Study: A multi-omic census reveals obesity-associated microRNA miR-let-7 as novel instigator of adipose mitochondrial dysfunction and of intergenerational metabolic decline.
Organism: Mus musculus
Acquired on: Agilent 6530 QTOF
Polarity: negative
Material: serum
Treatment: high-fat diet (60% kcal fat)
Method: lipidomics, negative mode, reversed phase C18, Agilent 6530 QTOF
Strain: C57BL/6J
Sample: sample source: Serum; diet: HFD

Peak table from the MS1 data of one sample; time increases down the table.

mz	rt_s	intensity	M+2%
1014.787	493	2.6e3	-
223.140	493	2.4e3	-
526.985	493	1.1e3	-
421.158	494	2.1e3	-
277.185	494	1.7e3	-
724.997	494	1.2e3	-
375.180	494	1.2e3	-
403.122	495	1.3e3	-
366.997	495	1.2e3	-
341.110	495	1.9e3	-
531.000	495	1.7e3	-
337.231	495	1.5e3	-
720.646	495	1.3e3	-
307.026	496	1.1e3	-
1015.793	497	1.7e3	-
397.226	497	1.3e3	-
403.116	497	1.3e3	-
151.000	497	1.1e3	-
283.032	497	2.5e3	-
225.017	497	1.6e3	-
423.137	497	1.4e3	-
181.071	497	1.3e3	-
159.114	497	1.1e3	-
444.984	498	1.7e3	-
202.033	498	1.2e3	-
387.190	498	1.1e3	-
121.032	498	1.9e3	-
155.008	499	1.9e3	-
499.170	499	1.3e3	-
276.993	500	3.0e3	-
403.121	500	1.2e3	-
1038.792	500	1.2e3	-
403.005	500	1.8e3	-
101.000	501	2.1e3	-
233.030	501	1.3e3	-
284.990	501	1.2e3	-
772.660	501	1.2e3	-
736.680	501	3.1e3	-
447.031	501	1.4e3	-
430.156	501	1.3e3	-
454.118	501	1.3e3	-
441.249	501	1.2e3	-
337.225	501	1.2e3	-
113.989	502	1.9e3	-
340.126	502	1.5e3	-
477.467	503	1.4e3	-
195.085	503	1.3e3	-
146.972	503	1.2e3	-
364.976	503	1.2e3	-
482.151	503	1.2e3	-
672.604	504	2.9e3	-
750.622	504	2.2e3	-
699.629	504	1.8e3	-
113.072	504	2.6e3	-
401.134	504	1.2e3	-
680.649	505	3.1e3	-
716.630	505	1.9e3	-
269.090	505	1.8e3	-
636.626	505	1.3e3	-
746.641	505	1.4e3	51
674.606	505	1.3e3	-
824.659	505	1.3e3	-
520.951	505	1.1e3	-
794.649	506	2.0e3	-
101.019	506	1.4e3	-
523.004	506	1.3e3	-
489.278	506	1.2e3	-
300.010	506	2.9e3	-
687.002	506	1.1e3	-
751.002	506	1.1e3	-
743.653	507	1.2e3	-
217.122	507	2.6e3	-
181.069	507	1.4e3	-
678.636	507	1.4e3	-
423.135	507	1.3e3	-
352.215	507	1.1e3	-
710.995	508	1.1e3	-
415.306	508	1.4e3	-
220.999	509	2.1e3	-
337.229	509	1.3e3	-
478.990	509	1.3e3	-
766.688	509	1.2e3	-
739.665	510	2.8e3	-
409.310	510	1.4e3	-
238.999	510	1.2e3	-
269.248	510	1.1e3	-
649.011	511	1.2e3	-
417.035	511	1.5e3	-
397.227	511	1.2e3	-
225.020	512	1.8e3	-
764.630	512	1.4e3	-
288.013	512	1.4e3	-
160.061	512	1.1e3	-
146.971	513	1.2e3	-
367.000	513	1.2e3	-
710.023	514	1.4e3	-
299.145	514	1.3e3	-
202.030	514	1.2e3	-
226.980	514	1.1e3	-
269.089	514	1.7e3	-
155.028	514	1.4e3	-
203.028	515	1.7e3	-
288.026	515	1.3e3	-
487.303	515	1.1e3	-
440.997	515	1.6e3	-
423.137	515	1.4e3	-
182.990	515	1.2e3	-
305.219	516	2.1e3	-
441.003	516	1.5e3	-
311.167	516	1.3e3	-
1079.976	516	1.3e3	-
217.122	517	2.6e3	-
520.967	517	1.7e3	-
311.170	517	1.2e3	-
478.996	517	1.1e3	-
546.018	517	1.6e3	-
240.098	517	1.1e3	-
401.142	518	1.2e3	-
366.998	518	1.4e3	-
352.211	518	1.3e3	-
403.123	518	1.2e3	-
1041.812	519	1.2e3	-
725.680	519	1.9e3	-
299.147	519	1.3e3	-
307.026	520	1.1e3	-
269.243	520	1.1e3	-
1040.805	520	1.8e3	-
288.017	520	1.7e3	-
198.975	521	1.2e3	-
113.072	521	2.9e3	-
520.911	521	2.7e3	-
983.008	521	2.5e3	-
965.998	521	2.1e3	-
656.885	521	1.9e3	-
384.934	521	1.7e3	-
765.637	521	1.4e3	-
1079.980	521	1.4e3	-
202.987	521	1.2e3	-
656.890	522	1.4e3	-
1017.807	522	1.2e3	-
182.990	522	1.1e3	-
713.643	522	2.0e3	-
1016.808	522	1.7e3	-
730.645	522	1.6e3	51
764.639	523	2.5e3	-
692.655	523	2.0e3	-
1042.825	523	1.4e3	-
223.140	523	2.6e3	-
367.002	523	1.3e3	-
757.668	523	1.2e3	-
698.623	524	1.1e3	-
694.667	524	2.9e3	-
808.663	524	2.1e3	-
780.705	524	1.9e3	-
233.029	525	1.8e3	-
305.164	525	1.7e3	-
611.311	525	1.4e3	-
792.856	526	2.1e3	-
423.134	526	1.4e3	-
438.968	526	1.2e3	-
401.137	526	1.1e3	-
307.030	526	1.2e3	-
301.008	527	1.5e3	-
722.666	528	2.8e3	-
499.030	528	1.2e3	-
195.083	528	1.3e3	-
309.173	529	2.0e3	-
367.005	529	1.5e3	-
159.110	529	1.1e3	-
465.012	529	1.1e3	-
489.280	529	1.4e3	-
240.096	529	1.4e3	-
440.997	530	1.5e3	-
159.078	530	1.9e3	-
365.031	530	1.4e3	-
174.003	531	2.0e3	-
197.963	531	1.7e3	-
98.941	531	1.2e3	-
520.966	531	1.3e3	-
171.099	531	1.1e3	-
358.998	532	2.2e3	-
160.976	532	1.9e3	-
220.999	532	1.9e3	-
269.088	532	1.8e3	-
307.026	532	1.3e3	-
311.166	532	1.2e3	-
567.010	533	1.6e3	-
499.035	533	1.2e3	-
142.119	533	1.1e3	-
217.122	533	2.7e3	-
403.120	533	1.2e3	-
649.011	534	1.4e3	-
181.071	534	1.3e3	-
390.002	534	1.1e3	-
366.997	534	1.4e3	-
240.098	534	1.2e3	-
305.216	535	2.5e3	-
101.000	535	2.1e3	-
409.311	535	1.5e3	-
447.032	536	1.7e3	-
340.125	536	1.6e3	-
684.978	536	1.3e3	-
225.016	536	1.6e3	-
523.003	536	1.5e3	-
253.032	537	1.7e3	-
337.229	537	1.4e3	-
520.910	537	2.0e3	-
478.990	537	1.4e3	-
297.086	537	1.3e3	-
234.974	537	1.2e3	-
209.005	538	3.0e3	-
155.002	538	2.3e3	-
708.669	538	1.2e3	-
852.692	538	1.1e3	-
282.974	538	1.1e3	-
283.033	538	2.5e3	-
447.026	539	1.7e3	-
441.000	539	1.7e3	-
101.018	539	1.5e3	-
489.285	539	1.1e3	-
297.082	540	1.6e3	-
438.970	540	1.3e3	-
768.706	540	1.5e3	-
155.028	540	1.4e3	-
387.206	540	1.4e3	-
288.016	540	1.3e3	-
725.680	540	1.1e3	-
212.099	540	1.1e3	-
423.126	541	1.5e3	-
389.026	541	1.1e3	-
520.909	541	1.3e3	-
430.156	541	1.2e3	-
731.009	541	1.2e3	-
303.001	541	1.1e3	-
269.245	541	1.1e3	-
283.035	542	2.6e3	-
708.675	542	1.6e3	-
605.005	542	1.4e3	-
282.971	542	1.1e3	-
505.498	543	2.3e3	-
353.204	543	1.8e3	-
195.083	543	1.2e3	-
593.017	543	1.2e3	-
225.998	543	1.1e3	-
217.122	543	2.6e3	-
447.029	543	1.9e3	-
160.059	543	1.2e3	-
319.231	543	1.1e3	-
367.002	544	1.3e3	-
202.033	545	1.3e3	-
287.994	545	1.5e3	-
299.146	545	1.2e3	-
156.027	545	1.2e3	-
879.034	545	1.1e3	-
240.979	546	1.8e3	-
736.682	546	1.6e3	-
225.020	547	1.7e3	-
421.162	547	1.5e3	-
634.038	547	1.4e3	-
288.027	547	1.3e3	-
337.230	547	1.4e3	-
401.135	547	1.2e3	-
365.031	548	1.8e3	-
309.177	548	1.8e3	-
282.253	548	1.6e3	-
307.029	548	1.3e3	-
181.072	549	1.3e3	-
225.022	549	1.9e3	-
269.090	549	1.9e3	-
102.934	549	1.1e3	-
335.034	550	1.9e3	-
238.998	550	1.3e3	-
423.131	550	1.2e3	-
684.981	550	1.2e3	-
288.011	550	1.6e3	-
482.151	550	1.4e3	-
134.047	550	1.2e3	-
155.002	551	2.5e3	-
155.027	551	1.5e3	-
701.025	551	1.6e3	-
421.156	551	1.6e3	-
390.002	551	1.3e3	-
605.000	551	1.2e3	-
309.175	552	2.0e3	-
403.121	552	1.4e3	-
430.156	552	1.1e3	-
447.030	552	1.9e3	-
101.005	552	1.8e3	-
150.999	552	1.6e3	-
240.098	552	1.4e3	-
195.081	552	1.3e3	-
605.007	552	1.2e3	-
731.014	552	1.1e3	-
403.005	553	2.3e3	-
454.118	553	1.5e3	-
389.028	553	1.2e3	-
956.978	553	2.6e3	-
752.712	553	2.4e3	-
520.908	553	1.4e3	-
1040.031	553	1.2e3	-
833.010	553	1.2e3	-
233.030	554	2.1e3	-
364.976	554	1.3e3	-
219.007	554	1.6e3	-
365.028	555	1.7e3	-
197.964	555	1.5e3	-
720.686	555	1.3e3	-
274.964	555	1.2e3	-
225.998	555	1.1e3	-
366.998	555	1.5e3	-
217.122	556	2.8e3	-
722.700	556	2.0e3	-
792.860	556	1.5e3	-
744.995	556	1.1e3	-
441.001	556	2.0e3	-
220.999	556	1.9e3	-
758.676	556	1.3e3	-
288.020	556	1.3e3	-
223.140	557	2.8e3	-
783.723	557	1.7e3	-
836.696	557	1.4e3	-
808.736	557	1.5e3	-
234.977	557	1.3e3	-
723.704	557	1.2e3	-
396.986	557	1.1e3	-
423.137	558	1.3e3	-
782.722	558	2.7e3	-
202.032	558	1.4e3	-
560.992	558	1.2e3	-
121.034	559	1.7e3	-
155.029	559	1.3e3	-
401.137	559	1.2e3	-
113.072	560	2.6e3	-
269.091	560	1.7e3	-
285.011	560	1.3e3	-
375.178	560	1.2e3	-
520.964	560	1.6e3	-
303.000	560	1.4e3	-
239.001	560	1.3e3	-
438.969	561	1.3e3	-
311.167	561	1.3e3	-
240.980	561	1.4e3	-
478.991	562	1.4e3	-
415.305	562	1.2e3	-
283.035	562	3.2e3	-
307.029	562	1.3e3	-
403.115	562	1.2e3	-
378.102	562	1.1e3	-
440.997	563	1.8e3	-
602.976	563	1.4e3	-
390.004	563	1.1e3	-
367.004	563	1.4e3	-
499.173	563	1.1e3	-
284.990	564	1.3e3	-
192.959	564	1.2e3	-
301.008	564	1.5e3	-
356.965	564	1.1e3	-
1037.006	565	1.2e3	-
240.099	565	1.2e3	-
159.109	565	1.1e3	-
325.183	565	1.1e3	-
155.002	565	2.8e3	-
489.283	565	1.5e3	-
288.028	566	1.6e3	-
352.212	566	1.2e3	-
622.002	566	1.1e3	-
751.008	566	1.6e3	-
520.972	566	1.4e3	-
241.217	566	1.2e3	-
955.024	566	1.1e3	-
217.121	567	2.6e3	-
485.007	567	2.0e3	-
101.018	567	1.6e3	-
138.021	567	1.5e3	-
121.032	568	2.0e3	-
766.727	568	2.6e3	21
649.012	568	1.8e3	-
421.159	568	1.7e3	-
151.000	568	1.4e3	-
337.231	569	1.3e3	-
197.963	569	1.8e3	-
233.032	569	1.4e3	-
656.885	569	1.1e3	-
291.201	570	1.9e3	-
299.142	570	1.3e3	-
447.030	570	1.8e3	-
203.028	571	1.7e3	-
220.999	572	1.9e3	-
796.736	572	1.6e3	-
752.709	572	1.3e3	-
364.976	572	1.2e3	-
284.267	573	1.2e3	-
736.715	573	1.2e3	-
745.005	573	1.1e3	-
511.021	573	1.1e3	-
217.122	573	2.7e3	-
269.089	573	2.4e3	-
505.000	573	1.8e3	-
365.030	573	1.7e3	-
174.003	573	1.6e3	-
